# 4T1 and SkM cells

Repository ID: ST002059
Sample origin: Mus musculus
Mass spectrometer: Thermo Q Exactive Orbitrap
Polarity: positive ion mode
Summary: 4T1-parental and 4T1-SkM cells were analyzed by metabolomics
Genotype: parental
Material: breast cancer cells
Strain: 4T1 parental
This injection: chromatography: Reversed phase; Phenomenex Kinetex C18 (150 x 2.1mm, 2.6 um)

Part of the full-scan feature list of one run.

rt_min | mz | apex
0.66 | 342.800 | 6.2e5
0.66 | 558.639 | 5.9e5
0.66 | 386.760 | 5.7e5
0.66 | 340.782 | 5.6e5
0.66 | 502.678 | 5.5e5
0.66 | 556.642 | 5.3e5
0.66 | 296.821 | 5.3e5
0.66 | 496.687 | 4.6e5
0.66 | 398.741 | 4.5e5
0.66 | 256.820 | 1.1e7
0.66 | 138.906 | 1.0e7
0.66 | 254.823 | 8.9e6
0.66 | 196.865 | 6.8e6
0.66 | 198.862 | 6.6e6
0.66 | 140.903 | 6.5e6
0.66 | 314.779 | 6.0e6
0.66 | 258.818 | 5.1e6
0.66 | 372.738 | 4.3e6
0.66 | 312.782 | 3.8e6
0.66 | 316.776 | 3.8e6
0.66 | 374.735 | 3.2e6
0.66 | 432.693 | 2.7e6
0.66 | 430.696 | 2.6e6
0.66 | 282.844 | 2.4e6
0.66 | 370.741 | 2.3e6
0.66 | 338.806 | 2.1e6
0.66 | 200.859 | 2.0e6
0.66 | 340.803 | 1.9e6
0.66 | 490.652 | 1.7e6
0.66 | 376.732 | 1.5e6
0.66 | 272.794 | 1.5e6
0.66 | 488.654 | 1.4e6
0.66 | 398.761 | 1.4e6
0.66 | 456.719 | 1.4e6
0.66 | 434.690 | 1.3e6
0.66 | 206.055 | 1.3e6
0.66 | 318.773 | 1.2e6
0.66 | 428.699 | 1.2e6
0.66 | 396.764 | 1.2e6
0.66 | 270.797 | 1.1e6
0.66 | 548.610 | 1.1e6
0.66 | 492.649 | 1.1e6
0.66 | 260.815 | 1.0e6
0.66 | 142.901 | 1.0e6
0.66 | 388.712 | 9.9e5
0.66 | 458.716 | 9.9e5
0.66 | 330.753 | 9.7e5
0.66 | 514.678 | 9.6e5
0.66 | 454.722 | 9.3e5
0.66 | 606.569 | 9.3e5
0.66 | 546.613 | 8.5e5
0.66 | 516.675 | 8.3e5
0.66 | 550.607 | 8.3e5
0.66 | 608.566 | 7.6e5
0.66 | 121.974 | 7.6e5
0.66 | 390.709 | 7.6e5
0.66 | 274.791 | 7.0e5
0.66 | 212.839 | 6.6e5
0.66 | 436.735 | 6.5e5
0.66 | 400.758 | 6.5e5
0.66 | 446.670 | 6.4e5
0.66 | 332.750 | 6.3e5
0.66 | 214.836 | 6.1e5
0.66 | 328.756 | 6.1e5
0.66 | 604.571 | 6.0e5
0.66 | 572.637 | 5.7e5
0.66 | 448.667 | 5.7e5
0.66 | 486.657 | 5.7e5
0.66 | 378.776 | 5.4e5
0.66 | 574.634 | 5.3e5
0.66 | 664.527 | 5.2e5
0.66 | 238.862 | 5.2e5
0.66 | 690.552 | 4.8e5
0.66 | 154.880 | 4.7e5
0.66 | 506.626 | 4.6e5
0.66 | 512.681 | 4.5e5
0.66 | 386.714 | 4.4e5
0.67 | 106.086 | 1.7e6
0.67 | 316.824 | 1.3e6
0.67 | 318.821 | 1.2e6
0.67 | 376.779 | 1.1e6
0.67 | 374.782 | 9.2e5
0.67 | 434.738 | 8.7e5
0.67 | 432.741 | 6.0e5
0.67 | 104.107 | 2.4e7
0.67 | 184.073 | 3.0e6
0.67 | 258.865 | 2.3e6
0.67 | 260.862 | 1.6e6
0.67 | 258.110 | 1.2e6
0.67 | 200.907 | 1.1e6
0.67 | 148.060 | 9.1e5
0.68 | 180.904 | 1.8e6
0.68 | 436.782 | 5.5e5
0.68 | 400.806 | 4.7e5
0.68 | 118.086 | 7.1e6
0.68 | 342.847 | 1.4e6
0.68 | 162.112 | 1.3e6
0.68 | 322.862 | 6.4e5
0.68 | 183.975 | 4.9e5
0.69 | 140.011 | 8.0e6
0.69 | 142.948 | 2.1e7
0.69 | 132.077 | 5.1e6
0.69 | 320.865 | 2.1e6
0.69 | 284.888 | 1.1e6
0.69 | 404.847 | 8.2e5
0.69 | 278.880 | 7.1e5
0.69 | 124.938 | 6.2e5
0.69 | 116.995 | 5.1e5
0.69 | 378.824 | 4.8e5
0.70 | 98.984 | 4.8e7
0.70 | 262.906 | 7.6e6
0.70 | 382.865 | 2.3e6
0.70 | 240.925 | 2.2e6
0.70 | 116.071 | 9.6e5
0.70 | 158.922 | 8.5e5
0.70 | 360.883 | 8.0e5
0.70 | 502.824 | 6.9e5
0.70 | 172.094 | 6.2e5
0.70 | 480.842 | 5.9e5
0.70 | 196.961 | 5.2e5
0.70 | 338.902 | 5.1e5
0.70 | 440.824 | 4.7e5
0.71 | 150.112 | 1.0e7
0.71 | 120.966 | 1.1e6
0.73 | 76.039 | 2.2e6
0.73 | 194.139 | 9.8e5
0.74 | 170.096 | 1.6e6
0.75 | 84.044 | 8.9e5
0.78 | 308.091 | 6.1e5
0.80 | 172.956 | 4.9e5
0.80 | 90.977 | 4.6e5
0.81 | 218.984 | 8.4e5
0.81 | 244.092 | 2.2e6
0.81 | 112.050 | 8.7e5
0.81 | 266.074 | 8.5e5
0.83 | 348.070 | 2.8e6
0.83 | 370.052 | 7.5e5
0.85 | 332.561 | 2.2e6
0.85 | 664.116 | 9.9e5
0.86 | 152.057 | 8.6e6
0.86 | 118.086 | 6.5e6
0.86 | 72.081 | 1.2e6
0.86 | 174.039 | 9.5e5
0.86 | 364.065 | 7.5e5
0.87 | 194.139 | 2.2e7
0.87 | 150.112 | 9.6e5
0.88 | 134.081 | 6.4e5
0.89 | 137.046 | 6.7e7
0.89 | 308.090 | 5.8e7
0.89 | 307.083 | 7.2e6
0.89 | 150.058 | 6.9e6
0.89 | 330.073 | 5.4e6
0.89 | 192.159 | 3.8e6
0.89 | 86.096 | 2.8e6
0.89 | 133.032 | 1.9e6
0.89 | 113.034 | 1.9e6
0.89 | 204.123 | 1.4e6
0.89 | 615.175 | 1.1e6
0.89 | 215.016 | 1.0e6
0.89 | 613.159 | 1.0e6
0.89 | 134.118 | 8.5e5
0.89 | 138.043 | 8.2e5
0.89 | 193.068 | 7.3e5
0.89 | 130.086 | 6.3e5
0.89 | 123.055 | 2.1e7
0.89 | 238.165 | 9.8e6
0.89 | 159.028 | 4.2e6
0.89 | 74.096 | 4.1e6
0.89 | 130.050 | 3.6e6
0.89 | 170.081 | 9.3e5
0.89 | 245.076 | 8.4e5
0.89 | 295.066 | 7.3e5
0.89 | 102.128 | 5.0e5
0.91 | 182.081 | 8.3e6
0.91 | 268.104 | 1.9e6
0.91 | 136.076 | 1.9e6
0.91 | 165.055 | 1.6e6
0.93 | 81.520 | 8.2e5
0.94 | 284.098 | 2.2e6
0.94 | 152.057 | 1.2e6
0.95 | 137.046 | 2.0e7
0.95 | 269.087 | 6.8e6
0.96 | 291.069 | 2.6e6
0.96 | 238.165 | 5.0e5
0.96 | 178.107 | 2.2e6
0.96 | 200.089 | 2.0e6
0.96 | 116.071 | 9.0e5
0.97 | 132.102 | 1.6e7
0.97 | 86.096 | 3.3e6
1.00 | 81.520 | 9.7e5
1.02 | 132.102 | 2.2e7
1.02 | 86.096 | 3.6e6
1.05 | 81.520 | 1.1e6
1.05 | 282.191 | 7.7e5
1.11 | 282.191 | 4.4e5
1.17 | 167.013 | 4.1e6
1.17 | 182.985 | 1.6e6
1.17 | 81.520 | 1.1e6
1.23 | 81.520 | 1.0e6
1.29 | 81.520 | 1.1e6
